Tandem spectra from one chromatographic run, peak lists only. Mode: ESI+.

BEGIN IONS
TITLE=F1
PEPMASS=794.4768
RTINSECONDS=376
104.1056 190
104.1198 71
141.0499 75
184.0732 144
199.1866 72
380.2787 171
381.1428 72
437.1915 999
438.1933 272
457.2281 82
482.3276 101
516.3108 111
536.8820 68
606.2068 71
END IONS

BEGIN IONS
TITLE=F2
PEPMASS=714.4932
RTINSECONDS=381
98.9897 46
120.0761 42
168.0661 44
252.2347 42
252.2693 59
253.2699 44
282.2783 999
283.2808 177
284.2831 77
295.1869 45
300.2884 178
301.2932 59
337.2816 45
419.2658 44
END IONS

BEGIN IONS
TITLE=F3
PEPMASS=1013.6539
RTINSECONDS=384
104.1058 131
184.0728 591
185.0776 71
482.3411 89
494.3214 999
495.3277 351
496.3253 93
516.3063 76
520.3385 739
521.3415 226
522.3430 72
542.3220 257
602.2731 82
1013.6547 212
END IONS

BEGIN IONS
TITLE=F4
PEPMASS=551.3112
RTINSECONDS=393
79.0574 58
81.0719 56
104.1069 99
155.0098 88
173.1288 76
175.1461 80
184.0785 116
361.2725 147
363.2872 999
364.2917 420
365.2936 152
376.2808 118
526.3300 62
542.3282 57
END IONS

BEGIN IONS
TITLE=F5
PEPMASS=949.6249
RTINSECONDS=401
104.1052 68
184.0737 231
478.3247 29
496.3389 999
497.3411 268
498.3413 61
518.3196 23
END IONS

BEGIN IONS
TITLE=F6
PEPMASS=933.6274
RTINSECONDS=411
104.1052 105
184.0720 99
478.3301 37
496.3376 999
497.3419 328
497.4369 31
498.3463 73
502.2905 25
544.3326 24
545.3394 20
END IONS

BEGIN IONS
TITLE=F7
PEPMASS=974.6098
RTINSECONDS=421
104.1062 54
292.2978 47
310.3100 70
446.3024 125
448.3072 44
464.3129 999
465.3163 367
466.3183 66
507.2734 58
508.3729 75
510.3566 221
511.3604 59
522.3550 62
544.3364 76
END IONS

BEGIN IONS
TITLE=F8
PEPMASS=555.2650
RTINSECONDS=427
86.0947 150
122.1103 219
124.9361 167
133.0816 150
146.9848 162
185.1616 174
198.0236 179
198.9746 999
216.9828 277
366.1450 157
401.3234 150
463.2171 901
464.2214 274
555.2669 205
END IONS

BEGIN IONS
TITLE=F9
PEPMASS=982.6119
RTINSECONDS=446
104.1096 195
146.9752 127
184.0732 185
260.9175 127
334.1880 125
350.2874 115
378.8210 117
545.3574 154
546.1702 150
546.2305 139
546.3493 999
547.3552 404
632.3060 125
754.5284 158
END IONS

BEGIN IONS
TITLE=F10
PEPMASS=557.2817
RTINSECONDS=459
82.0667 138
107.8834 130
114.0754 138
165.0873 122
167.9810 124
198.8696 130
198.9738 999
256.7155 124
270.3116 200
461.0565 120
465.2339 781
465.2815 144
466.2399 246
557.2808 396
END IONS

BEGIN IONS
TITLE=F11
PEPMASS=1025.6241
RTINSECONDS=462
128.1451 100
134.0213 98
341.3044 999
342.3093 171
477.2987 300
495.3078 232
496.3056 103
508.2817 91
510.2889 124
510.3838 99
513.3181 161
514.3179 256
535.3027 267
557.2812 170
END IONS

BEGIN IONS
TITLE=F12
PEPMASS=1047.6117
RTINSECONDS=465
250.9450 83
342.3047 73
401.1845 85
534.3828 95
535.2994 999
536.3058 404
557.2838 242
557.3494 80
558.2883 98
559.3928 98
568.2669 72
583.2876 70
598.3924 83
754.3107 87
END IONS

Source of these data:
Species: Homo sapiens
Mass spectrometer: maXis
Study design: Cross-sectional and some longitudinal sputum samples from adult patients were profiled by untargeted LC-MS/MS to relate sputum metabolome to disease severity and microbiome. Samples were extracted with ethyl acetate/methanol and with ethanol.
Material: sputum
Method: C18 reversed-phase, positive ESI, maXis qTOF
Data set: Cross Sectional CF Sputum Samples
Keywords: cystic fibrosis, sputum
